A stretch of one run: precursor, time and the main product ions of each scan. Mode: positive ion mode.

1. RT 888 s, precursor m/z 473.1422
Intense (over 50%) | 248.0647 473.1475
Moderate (10 to 50%) | 189.0522
Faint (up to 10%) | 72.0863 144.0792 144.0991 231.0654 233.0469 245.1276 246.1113 249.0735 280.0661 298.1411 307.0633 310.1772 429.1884 441.1219 455.2045

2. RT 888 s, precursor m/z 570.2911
Intense (over 50%) | 215.1374 360.1925 362.2097 570.2953
Moderate (10 to 50%) | 70.0672 120.0803 213.1226 217.1364 263.1334 263.1465 316.2064 552.2897
Faint (up to 10%) | 169.1305 183.1475 188.1190 195.0927 229.1619 245.1326 267.1082 425.2117 457.2392

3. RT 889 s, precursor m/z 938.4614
Intense (over 50%) | 694.3544 938.4540
Moderate (10 to 50%) | 244.1304 330.2165 339.2085 425.2193 453.2177 487.2587 538.3014 566.3029 695.3462
Faint (up to 10%) | 183.1452 328.1710 340.1774 340.1943 356.1552 486.2697 566.2783 583.2919 583.3190 667.3397 730.4022

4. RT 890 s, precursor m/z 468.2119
Intense (over 50%) | 468.2141
Moderate (10 to 50%) | 249.0851 396.1514
Faint (up to 10%) | 167.0818 178.0844 196.1288 206.0857 211.0658 225.0665 226.1094 231.0723 254.1409 260.1378 309.1414 350.1490 396.1667 450.1642

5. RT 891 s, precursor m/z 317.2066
Intense (over 50%) | 86.0975 158.1163
Moderate (10 to 50%) | 69.0741
Faint (up to 10%) | 186.1120 197.1084 213.1150

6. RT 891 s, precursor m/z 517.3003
Intense (over 50%) | 144.1012 183.1455 307.1680
Moderate (10 to 50%) | 70.0664 86.0949 98.0624 136.0720 211.1336 211.1514 211.1633 233.1257 249.1598 291.1710 374.2003 374.2239 404.2067 427.1761 499.1519
Faint (up to 10%) | 127.0648 190.0810 195.1183 444.1481

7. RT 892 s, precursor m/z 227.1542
Intense (over 50%) | 144.0806 154.0650 155.0712 183.0917 227.1528
Moderate (10 to 50%) | 127.0546 128.0555 129.0696 143.0722 156.0766 167.0722 169.0758 171.0918 184.1001 185.1054
Faint (up to 10%) | 115.0545 130.0645 142.0647 166.0637 168.0799 170.0834 182.0847

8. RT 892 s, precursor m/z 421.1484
Intense (over 50%) | 179.0713 225.0744
Moderate (10 to 50%) | 137.0561 151.0412 151.0750 165.0562
Faint (up to 10%) | 107.0489 119.0479 136.0501 147.0430 149.0551 167.0699 178.0587 181.0936 182.0583 195.0705 197.0797 226.0882 264.1376 339.1639 421.1496

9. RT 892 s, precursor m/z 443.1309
Intense (over 50%) | 248.0668 443.1304
Moderate (10 to 50%) | 233.0467 411.1006
Faint (up to 10%) | 70.0678 137.0754 187.0340 189.0534 205.0821 249.0691

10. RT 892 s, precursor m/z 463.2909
Intense (over 50%) | 86.0979 157.1326 279.1687
Moderate (10 to 50%) | 166.0791 185.1287 445.2866
Faint (up to 10%) | 69.0719 120.0798 147.0746 181.0974 298.2187 445.1541 445.2077 463.2914

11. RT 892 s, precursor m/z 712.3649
Intense (over 50%) | 226.1162 341.1815 712.3701
Moderate (10 to 50%) | 115.0864 120.0794 373.1828 486.2571 488.2596 597.2975
Faint (up to 10%) | 70.0658 198.1260 227.1032 262.1482 324.1674 372.1956 469.2520 484.2411 488.2359

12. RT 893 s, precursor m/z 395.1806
Intense (over 50%) | 377.2794
Moderate (10 to 50%) | 72.0822 220.1332 225.1637 342.2440 359.2710 360.2540
Faint (up to 10%) | 79.0557 129.0698 147.0795 148.0604 159.0806 173.0957 175.0761 177.0947 197.0982 215.1122 218.1178 243.1740 253.1566 271.1732 288.1976

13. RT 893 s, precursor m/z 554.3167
Intense (over 50%) | 229.1557
Moderate (10 to 50%) | 70.0684 554.3132
Faint (up to 10%) | 183.1506 295.1610 379.1607 441.2190 508.2961 536.1384 536.2068

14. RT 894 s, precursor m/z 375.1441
Intense (over 50%) | 161.0637 283.0885 357.1277 375.1452
Moderate (10 to 50%) | 85.0315 142.0813 147.0840 153.0661 165.0738 167.0669 167.0774 175.0683 194.0630 195.0788 203.0684 223.0755 227.0739 267.0689 283.0801 314.2127 340.2303 358.2298

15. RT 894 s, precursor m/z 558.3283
Intense (over 50%) | 183.1126
Moderate (10 to 50%) | 136.0762 187.1047 235.0949 235.1461 263.1317
Faint (up to 10%) | 70.0620 70.0673 72.0828 86.0956 165.0722 192.0757 223.0766 243.1364 263.1511 268.1174 376.2191 376.2369 408.1962 461.2341 540.1800 540.2686

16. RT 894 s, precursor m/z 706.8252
Intense (over 50%) | 263.1383 360.1933
Moderate (10 to 50%) | 70.0662 235.1067 314.1885 360.1756 411.2005 429.2130 581.2654 582.2387 623.2577 651.2812 685.3420
Faint (up to 10%) | 217.1243 240.0926 310.1261 342.1846 428.2254 446.2594 668.3040 668.3246 703.3300

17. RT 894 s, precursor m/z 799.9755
Intense (over 50%) | 147.1013 791.4707 799.9689
Moderate (10 to 50%) | 335.1564 335.1809 361.1982 782.3868 791.4974
Faint (up to 10%) | 75.0447 444.2552 445.1108 611.3066

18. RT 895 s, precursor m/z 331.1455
Intense (over 50%) | 98.9841 165.0662 193.1009 195.0773 221.0549 227.0995
Moderate (10 to 50%) | 70.0692 91.0576 110.0915 120.0804 128.0713 137.0770 138.0901 151.0769 164.0700 182.0716 192.0941 193.1118 225.0897 243.9897 295.0299 313.1841

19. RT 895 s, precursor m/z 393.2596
Intense (over 50%) | 120.0829 149.0221 233.1671 234.1637 375.2784
Moderate (10 to 50%) | 79.0533 86.0971 121.0877 146.0593 147.0828 150.0234 151.0270 151.0734 161.0096 185.0970 203.1746 273.1028 286.1505 311.1681 337.2120 358.2336 375.2536

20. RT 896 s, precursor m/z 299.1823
Intense (over 50%) | 167.0696
Moderate (10 to 50%) | 149.0595 209.0775 250.9786 267.0180 283.0499
Faint (up to 10%) | 107.0523 123.0447 151.0395 169.0833 177.0540 181.0852 183.0941 193.0049 198.1163 209.0288 237.0867 248.9862 281.0624 281.1039 281.1263

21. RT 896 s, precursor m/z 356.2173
Intense (over 50%) | 72.0835 146.1173 183.1129
Moderate (10 to 50%) | 55.0558 70.0678 84.0455 138.0940 257.1834
Faint (up to 10%) | 140.1476 155.1158 160.1360 165.0927 169.1294 181.0833 196.0687 211.1111 243.1034 250.9810 257.2009 282.0748

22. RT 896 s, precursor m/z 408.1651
Intense (over 50%) | 313.1011 355.1154
Moderate (10 to 50%) | 253.0885 271.0953 281.0887
Faint (up to 10%) | 149.0199 153.0737 176.0716 194.1123 210.0714 211.0803 239.0668 258.1172 259.0977 266.0609 271.0847 280.0661 281.0692 298.0752 298.0877 321.0668 373.1239

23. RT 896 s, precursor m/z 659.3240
Intense (over 50%) | 433.1601
Moderate (10 to 50%) | 659.3311
Faint (up to 10%) | 70.0680 263.1340 336.1087 414.1917

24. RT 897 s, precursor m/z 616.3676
Intense (over 50%) | 241.1539 245.1143
Moderate (10 to 50%) | 70.0667 120.0828 144.1012 235.1440 263.1387 264.1417
Faint (up to 10%) | 217.1278 227.1018 229.1465 230.1568 240.1069 354.1832 354.2376 360.1877 392.1821 469.2353 473.2661 483.2647 616.3610 616.3752

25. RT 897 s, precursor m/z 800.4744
Intense (over 50%) | 791.9714
Moderate (10 to 50%) | 147.1009 148.0995 479.2060 556.3115 566.3137 576.2776 745.9440 792.4423
Faint (up to 10%) | 73.0670 131.0673 217.1347 317.1767 335.1673 391.2160 538.3135 683.3879 709.9136 782.2977 792.0056

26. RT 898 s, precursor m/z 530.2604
Intense (over 50%) | 291.1700
Moderate (10 to 50%) | 70.0678 129.0665 194.1159
Faint (up to 10%) | 84.0428 120.0805 159.1251 167.0837 240.1032 270.0785 272.1343 292.1440 484.1369 512.1644 512.2890

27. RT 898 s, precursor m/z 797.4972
Intense (over 50%) | 147.1010 780.4737
Moderate (10 to 50%) | 203.1316 221.1438 365.1179 367.2311 448.2336 734.4581 743.3734 779.3546
Faint (up to 10%) | 55.0590 75.0416 131.0703 295.1694 313.1843 508.2213 533.3106 645.2678 707.3384 779.2278 780.4535 789.0006

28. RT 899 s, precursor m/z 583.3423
Intense (over 50%) | 353.1790 452.2500
Moderate (10 to 50%) | 70.0691 72.0809 185.1576 239.0497 240.0999 424.2708 486.2118 565.2478 565.2663 565.3039
Faint (up to 10%) | 86.0955 129.0620 180.0776 214.0535 231.1706 244.1001 293.1459 309.1911 539.2471 565.2025

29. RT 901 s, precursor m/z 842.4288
Intense (over 50%) | 564.3044 842.4182
Moderate (10 to 50%) | 199.1802 279.1366 294.1854 360.1909 361.1968 390.1652 407.2723 408.1762 435.2489 435.2725 475.2588 475.2941
Faint (up to 10%) | 86.0974 182.0845 243.1358 279.1245 356.2078 370.1333 475.2328 824.4172

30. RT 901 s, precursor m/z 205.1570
Intense (over 50%) | 87.0462 91.0537 149.0231
Moderate (10 to 50%) | 56.9695 65.0436 67.0559 69.0740 77.0368 81.0707 93.0733 105.0669 121.0279 121.1048 159.0080 159.0182
Faint (up to 10%) | 55.0579 57.0747 77.0433 79.0577

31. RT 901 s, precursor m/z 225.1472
Intense (over 50%) | 192.9976 209.0300
Moderate (10 to 50%) | 105.0304 116.9982 182.0939 211.0043
Faint (up to 10%) | 70.0696 81.0702 91.0537 120.9945 164.9670 166.0745 166.9969 192.0003

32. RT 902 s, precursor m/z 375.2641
Intense (over 50%) | 253.0850 285.1149 327.1212 375.2674
Moderate (10 to 50%) | 79.0571 107.0831 166.0872 171.0868 171.0923 175.0708 182.0686 188.0473 193.0571 210.0690 221.0611 227.1079 241.1657 251.1530 267.1023 269.1590 309.1005 316.2035

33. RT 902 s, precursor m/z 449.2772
Intense (over 50%) | 86.0976 336.1634 431.1360
Moderate (10 to 50%) | 103.0525 145.0922 161.0579 183.0827 207.0705 235.0613 279.1692
Faint (up to 10%) | 143.1177 175.0925 223.0649

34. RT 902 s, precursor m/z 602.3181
Intense (over 50%) | 602.3217
Moderate (10 to 50%) | 70.0672 199.1073 227.1026 229.1529 263.1388 340.1839 376.2199 394.1799
Faint (up to 10%) | 136.0652 183.1435 211.1408 217.1317 233.1314 245.1255 247.1118 261.1220 386.1578 392.2103 437.2408 470.1832 558.2138

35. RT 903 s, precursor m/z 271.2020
Intense (over 50%) | 70.0673
Moderate (10 to 50%) | 67.0566 86.1002 108.0456 133.0963 141.9585 181.0633
Faint (up to 10%) | 81.0775 119.0457 159.0859 197.0599

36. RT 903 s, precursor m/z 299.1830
Intense (over 50%) | 299.1799
Moderate (10 to 50%) | 192.9967 250.9872 267.0124 268.9935 281.0483
Faint (up to 10%) | 69.0720 70.0708 73.0468 73.0519 79.0521 84.0796 91.0539 167.0762 181.0063 209.0338 250.9986 253.0880 265.0168 283.0378 283.0529

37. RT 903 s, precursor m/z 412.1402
Intense (over 50%) | 256.0962 274.1037
Moderate (10 to 50%) | 228.0997 253.1592 394.2561 412.1394
Faint (up to 10%) | 70.0716 140.0674 146.0517 154.0880 157.0853 165.0676 205.0851 210.0809 239.0736 251.0982 262.1093 274.1266 277.1556 298.1116 299.1030 323.1144

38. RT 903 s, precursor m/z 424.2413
Intense (over 50%) | 226.0975 311.1668 325.1750
Moderate (10 to 50%) | 162.0877 188.1102 212.0900 215.0839 244.0931 279.1562 311.1347 362.1442 378.1682
Faint (up to 10%) | 91.0530 146.0555 155.0744 265.1190 292.1741

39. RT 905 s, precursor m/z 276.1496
Intense (over 50%) | 167.0727 171.0928 276.1481
Moderate (10 to 50%) | 80.0520 86.0952 117.0646 128.0602 130.0635 154.0581 154.0686 170.0929 180.0723 182.0951 232.0946 247.1179
Faint (up to 10%) | 143.0738 152.0585 158.1089 165.0712 168.0820 174.0865 231.0847

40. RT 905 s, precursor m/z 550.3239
Intense (over 50%) | 241.1546 378.2641 407.2610
Moderate (10 to 50%) | 70.0678 86.0979 116.0673 132.1090 144.1030 181.1026 195.0051 199.1819 209.0893 294.1789 322.1714 435.2599 435.2835 514.2200 550.3200
Faint (up to 10%) | 281.0457 287.1243 310.2056 360.2613

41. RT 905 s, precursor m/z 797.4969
Intense (over 50%) | 147.1040 780.4831
Moderate (10 to 50%) | 149.0801 205.1100 313.1742 390.1783 429.2217 430.2222 502.1105 701.3215 734.4497 779.3185 780.4512
Faint (up to 10%) | 75.0419 131.0696 221.1331 351.1910 351.2022 416.1410 430.1842 441.2811

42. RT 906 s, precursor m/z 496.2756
Intense (over 50%) | 144.1014 240.0992
Moderate (10 to 50%) | 70.0672 84.0484 86.0986 129.0701 180.0836 191.0784 212.1005 227.1036 237.1290 257.1841 325.1967 326.1173 332.0413 334.1089 353.1866 410.1202 423.1720 424.1204 473.6848
Faint (up to 10%) | 158.1252

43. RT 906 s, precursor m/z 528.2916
Intense (over 50%) | 238.1796 320.2598
Moderate (10 to 50%) | 198.1477 338.2548 338.2828 528.2970
Faint (up to 10%) | 70.0660 86.0953 216.1584 222.1858 277.2108 292.2755 302.2365 302.2647 328.0878 338.2684 350.1161 412.1719 510.2017 510.2181

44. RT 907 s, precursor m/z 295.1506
Intense (over 50%) | 295.1533
Moderate (10 to 50%) | 91.0570 163.0304 173.1326 207.0231
Faint (up to 10%) | 67.0594 159.0110 249.1574

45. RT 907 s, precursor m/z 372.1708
Intense (over 50%) | 372.1704
Moderate (10 to 50%) | 73.0486 251.9680 266.9977 267.9991 356.0724
Faint (up to 10%) | 72.0826 74.0490 190.9916 199.1265 248.9826 249.9856 250.9669 265.0253 266.0187 269.9699 281.0544 282.0526 289.0926 290.0935 330.1271 357.1607

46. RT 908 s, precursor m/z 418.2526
Intense (over 50%) | 84.0485 158.1203 207.0704 233.1497 271.0492 315.1027 339.1403 354.2475 400.1046
Moderate (10 to 50%) | 69.0725 70.0635 86.1004 117.0684 128.0641 144.0681 158.1097 162.0490 247.0723 247.0900 280.1426 298.1407 298.1566

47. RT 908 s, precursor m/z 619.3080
Intense (over 50%) | 387.2068 433.2015
Moderate (10 to 50%) | 86.0970 159.1113 300.1855
Faint (up to 10%) | 187.1056 187.1128 216.0546 223.1113 255.1678 274.1236 286.1028 286.1391 321.1614 363.1397 369.2010 415.1842 425.1017 453.1198 521.2845

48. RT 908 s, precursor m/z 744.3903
Intense (over 50%) | 377.2780
Moderate (10 to 50%) | 147.0999 203.1238 240.1008 279.1292 279.1439 353.1938 358.1835 438.2682 466.2610 597.2771
Faint (up to 10%) | 72.0856 151.0734 263.1075 359.2681 726.2769

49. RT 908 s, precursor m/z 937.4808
Intense (over 50%) | 937.4771
Moderate (10 to 50%) | 244.1265 337.1536 450.2434 488.2489 666.3615 694.3458 713.3608 822.4113
Faint (up to 10%) | 226.1074 226.1212 354.1744 422.2547 458.2623 469.2298 469.2503 470.2213 547.2886 598.3012 666.3867 694.3081 711.4141

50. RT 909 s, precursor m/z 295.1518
Intense (over 50%) | 151.1003 277.1990
Moderate (10 to 50%) | 81.0724 109.0609 149.0301 160.9756 177.1020 191.0014
Faint (up to 10%) | 131.0907

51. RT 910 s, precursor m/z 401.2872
Intense (over 50%) | 401.2856
Moderate (10 to 50%) | 144.0782 170.0668 183.0608 265.1150 268.0742 355.1300 383.2043 383.3135
Faint (up to 10%) | 70.0667 79.0603 138.0894 144.0504 171.0878 211.0382 214.0854 279.1020 372.1968

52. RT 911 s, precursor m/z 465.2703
Intense (over 50%) | 144.1012 241.1516
Moderate (10 to 50%) | 70.0675 197.1282 322.1811
Faint (up to 10%) | 86.1013 396.1483

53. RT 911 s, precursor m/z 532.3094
Intense (over 50%) | 215.1392 532.3120
Moderate (10 to 50%) | 70.0679 86.1000 120.0832 160.1287 160.1396 177.0476 189.0900 219.0699 263.1408 273.2209 398.1733
Faint (up to 10%) | 84.0441 144.0699 164.0773 172.1008 205.0932 277.1744 332.1557

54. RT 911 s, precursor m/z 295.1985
Intense (over 50%) | 295.1965
Moderate (10 to 50%) | 277.1334
Faint (up to 10%) | 104.0522 128.0667 135.0245 165.1121 216.0983 231.1358 249.1543 277.2004

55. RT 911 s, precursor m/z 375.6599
Intense (over 50%) | 353.1523
Moderate (10 to 50%) | 70.0683 84.0454 91.0566 154.0228 209.0911 227.0825 228.1025 251.1431 253.0726 256.1135 263.0760 302.1348 344.1478 353.6593 358.2446 367.1541
Faint (up to 10%) | 147.0736 154.0095 240.0807 265.0801 311.0714

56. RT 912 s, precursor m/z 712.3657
Intense (over 50%) | 244.1292
Moderate (10 to 50%) | 147.0770 217.1339 488.2509 712.3685
Faint (up to 10%) | 70.0675 130.0498 227.1014 245.1309 322.1748 353.1858 360.1890 391.1983 441.2522 469.2423 597.3030

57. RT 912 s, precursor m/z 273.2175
Intense (over 50%) | 86.0979
Moderate (10 to 50%) | 69.0719 160.1329
Faint (up to 10%) | 200.1062 256.1696

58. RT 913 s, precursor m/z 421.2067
Intense (over 50%) | 243.0877 378.1512
Moderate (10 to 50%) | 172.0808 198.0704 421.2025
Faint (up to 10%) | 186.1040 197.1282 198.0530 200.0805 244.1033 257.1048 289.1629 290.1140 307.1026 375.1321

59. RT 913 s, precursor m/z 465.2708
Intense (over 50%) | 241.1533
Moderate (10 to 50%) | 70.0682 144.1030
Faint (up to 10%) | 86.0991 197.1313 322.1777 447.2092

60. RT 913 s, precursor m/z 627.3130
Intense (over 50%) | 627.3042
Moderate (10 to 50%) | 120.0789 166.0859 205.0941 253.1130 310.1454 514.2263 609.2581 609.3207
Faint (up to 10%) | 171.1163 177.1069 214.1133 262.1168 274.1108 321.1336 349.1357 355.1446 375.1894 416.2244 439.1801 457.2100 467.1797

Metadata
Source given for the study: vinegar
Instrument: Agilent 5977B,  TripleTOF5600
Material: commercial vinegar
Project: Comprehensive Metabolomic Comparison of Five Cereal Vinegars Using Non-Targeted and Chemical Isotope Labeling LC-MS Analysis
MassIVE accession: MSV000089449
